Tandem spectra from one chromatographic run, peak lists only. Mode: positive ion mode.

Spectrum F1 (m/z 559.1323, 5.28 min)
54.9862 9
73.0460 14
75.0437 18
110.1052 13
130.9995 10
207.0285 6
208.0331 11
210.0296 10
253.9651 9
267.0172 16
268.9950 12
269.9978 19
270.9947 13
359.3946 5
360.0697 8
376.2008 8
513.3691 5
559.1302 100

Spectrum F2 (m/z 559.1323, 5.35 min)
95.0823 100
96.0125 26
193.0181 35
405.6695 57
477.2543 43
529.4022 64

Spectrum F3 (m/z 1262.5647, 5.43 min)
623.2852 38
624.2879 32
639.2798 100
640.2837 96
1262.5565 21

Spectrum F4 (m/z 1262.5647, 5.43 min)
623.2844 44
624.2877 37
639.2798 99
640.2832 100
640.4178 5

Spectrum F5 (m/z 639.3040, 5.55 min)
421.2382 32
451.2105 19
465.2286 36
466.2347 24
479.2451 43
503.2468 22
507.2707 19
519.2385 20
535.2695 32
537.2479 22
551.2648 76
552.2728 34
561.2504 22
565.2784 27
566.2874 100
579.2949 97
580.3040 20
621.2703 24

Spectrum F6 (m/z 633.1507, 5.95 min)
46.0350 3
73.0457 12
75.0436 1
145.1041 2
148.0659 3
207.0309 2
223.0647 3
224.0783 3
268.9948 5
270.9952 2
271.9895 2
282.0497 4
343.0230 2
358.0670 2
559.1238 3
615.1431 2
630.3654 2
633.1521 100

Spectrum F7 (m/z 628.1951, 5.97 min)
73.0467 100
147.0646 10
149.0451 10
207.0327 43
223.0642 39
266.9996 89
268.0002 6
281.0518 65
282.0515 7
324.9872 4
341.0188 31
355.0704 29

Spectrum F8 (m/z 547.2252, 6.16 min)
135.1146 17
177.0746 12
193.0149 50
207.0330 9
208.0335 11
209.0069 11
223.0227 10
223.0631 88
253.0230 9
266.9984 35
267.0323 11
281.0514 13
307.1570 100
308.1618 16
309.0809 11
355.0689 85
371.1011 10
435.8606 13

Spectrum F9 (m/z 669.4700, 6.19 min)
195.1177 4
299.1478 5
333.2061 12
337.1464 11
337.2755 5
389.2340 9
414.2185 7
541.3726 8
583.3934 7
597.4094 5
601.3625 6
617.9059 11
623.4149 16
637.4226 8
641.4630 5
646.9311 5
655.4322 9
669.4704 100

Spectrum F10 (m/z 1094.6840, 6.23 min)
408.1319 12
429.2364 12
604.4075 11
748.4197 13
840.4867 11
857.5105 19
858.5041 17
881.5334 10
894.5872 14
910.5712 10
950.5720 17
966.5896 13
968.5795 26
1008.6045 21
1030.6276 11
1048.6340 18
1076.6721 34
1094.6774 100

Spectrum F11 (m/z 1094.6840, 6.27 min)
784.4593 18
796.4249 16
818.4705 22
842.4777 15
858.5003 55
880.5295 20
882.5041 17
894.5825 15
898.5341 40
938.5676 63
950.5789 28
966.5953 31
968.5741 39
1008.6036 64
1030.6323 17
1048.6316 85
1076.6654 36
1094.6747 100

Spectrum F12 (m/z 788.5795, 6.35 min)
60.0443 34
102.0915 100
788.5784 24

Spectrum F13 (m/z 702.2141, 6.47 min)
73.0472 11
147.0673 4
149.0435 5
221.0837 6
223.0639 17
266.9988 5
281.0526 12
297.0818 10
341.0197 19
355.0704 92
356.0688 6
371.1014 100
372.1024 6
429.0887 59
445.1202 40
459.2789 6
468.3761 4

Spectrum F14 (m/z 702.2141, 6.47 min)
45.0319 8
57.0680 8
73.0463 99
89.0607 7
147.0656 32
149.0456 11
207.0315 34
223.0637 24
266.9977 79
281.0504 50
282.0518 6
298.1622 4
324.9862 5
326.9619 4
341.0188 86
342.0200 7
355.0711 100

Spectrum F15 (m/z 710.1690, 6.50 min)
48.0010 1
135.1367 1
221.2255 1
566.5431 4
576.5083 5
576.8787 1
597.4799 4
598.4948 3
598.8968 1
599.8274 2
642.1511 2
706.0844 1
710.1694 100

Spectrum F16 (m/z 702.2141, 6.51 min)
147.0657 4
223.0638 46
266.9983 5
281.0529 22
282.0506 6
297.0842 31
341.0193 41
355.0709 94
356.0714 10
371.1011 100
372.1057 7
429.0884 83
430.0895 9
445.1189 40
503.1067 6
519.1370 6

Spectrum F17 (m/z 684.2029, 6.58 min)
102.0922 5
221.0830 4
222.0827 4
281.0521 2
295.1031 2
341.0189 11
355.0672 8
368.2532 2
429.0874 13
429.1851 1
429.4930 1
430.0849 1
469.7839 1
572.4738 1
651.1616 1
663.9924 1
680.1369 1
684.2049 100

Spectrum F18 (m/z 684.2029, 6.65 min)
73.0468 9
103.0015 6
221.0838 29
281.0508 15
295.1028 7
341.0197 70
355.0711 43
429.0890 100
430.0489 7
430.0893 5
684.2031 35

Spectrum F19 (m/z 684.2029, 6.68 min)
73.0466 100
120.0887 4
147.0654 25
205.0525 5
207.0308 30
221.0841 28
266.9999 31
267.9922 5
281.0509 21
324.9871 5
341.0164 51
355.0708 14
400.9839 16
429.0867 4
608.2553 4

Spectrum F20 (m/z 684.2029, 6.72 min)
221.0842 8
221.1241 1
281.0487 1
313.2725 1
341.0188 4
341.2664 1
355.0714 2
357.7520 1
429.0880 13
429.2000 1
430.0898 2
445.1212 1
475.0049 4
640.5160 1
667.1761 1
679.9562 2
680.4017 1
684.2059 100

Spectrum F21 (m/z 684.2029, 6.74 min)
73.0464 90
147.0638 26
148.0656 6
207.0319 33
221.0842 63
223.0638 7
266.9988 54
281.0535 45
311.2575 13
324.9891 18
341.0180 100
342.0168 6
355.0708 27
400.9872 30
401.0274 5
415.0315 9
429.0893 18

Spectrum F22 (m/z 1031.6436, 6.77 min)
236.7274 10
289.0974 4
367.9405 5
387.3000 3
473.3489 8
684.4929 2
985.5810 4
1005.2352 7
1012.3912 22
1013.6856 18
1024.7393 3
1025.0808 8
1025.5181 4
1031.6415 100

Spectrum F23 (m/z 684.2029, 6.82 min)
73.0460 95
147.0642 90
207.0335 23
207.2573 7
221.0847 50
223.8913 16
248.9926 11
265.0183 7
266.9992 10
268.0020 14
281.0489 74
295.1027 13
324.9822 11
341.0173 100
355.0665 24
400.9899 16
414.0576 5
429.0858 6

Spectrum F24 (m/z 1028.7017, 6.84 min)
103.0405 39
149.1308 50
171.1159 30
173.1318 39
186.2200 21
231.1739 46
241.1424 34
307.2378 34
317.2082 39
333.2425 42
343.2622 31
475.3417 20
501.3546 46
541.3909 71
582.4214 21
583.4359 47
625.4535 21
1028.7095 100

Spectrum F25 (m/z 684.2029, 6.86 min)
73.0464 77
74.0490 17
147.0649 70
186.2206 22
207.0314 56
221.0849 100
223.0680 11
267.0007 82
281.0508 16
281.1389 10
341.0181 76
355.0706 28
355.3503 9
355.7957 15
356.0697 14
360.7258 16
400.9816 57
401.9846 7

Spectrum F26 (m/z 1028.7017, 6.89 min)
149.0950 42
159.1142 60
187.1474 70
190.1283 52
215.1434 68
233.1919 51
236.0901 30
263.1447 45
265.1557 66
307.2292 29
331.2300 35
335.2546 59
339.1968 30
409.2229 62
516.0895 28
539.3726 37
567.4352 34
1028.7045 100

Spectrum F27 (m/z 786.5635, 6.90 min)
97.0843 20
101.0702 100
101.9562 48
101.9863 8
102.0898 74
224.2479 32
387.9415 25
438.9194 35
438.9553 8
786.5698 34

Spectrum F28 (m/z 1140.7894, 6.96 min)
60.0447 62
102.0908 26
827.5115 3
979.7090 4
1140.7878 100

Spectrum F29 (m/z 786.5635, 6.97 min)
60.0435 100
60.0764 10
101.0685 79
101.0985 5
102.0013 14
102.0890 15
145.8958 20
589.6296 10
661.7675 12

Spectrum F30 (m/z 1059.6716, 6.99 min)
51.9946 3
149.1318 27
149.1574 4
149.1866 2
177.1234 2
208.1027 2
513.0659 8
524.2733 1
777.1286 8
792.4402 6
815.1915 3
1059.6703 100

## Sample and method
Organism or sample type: Thapsia garganica
Preparation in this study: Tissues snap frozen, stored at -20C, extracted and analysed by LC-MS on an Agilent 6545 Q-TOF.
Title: Thapsia Chemical Defense
Repository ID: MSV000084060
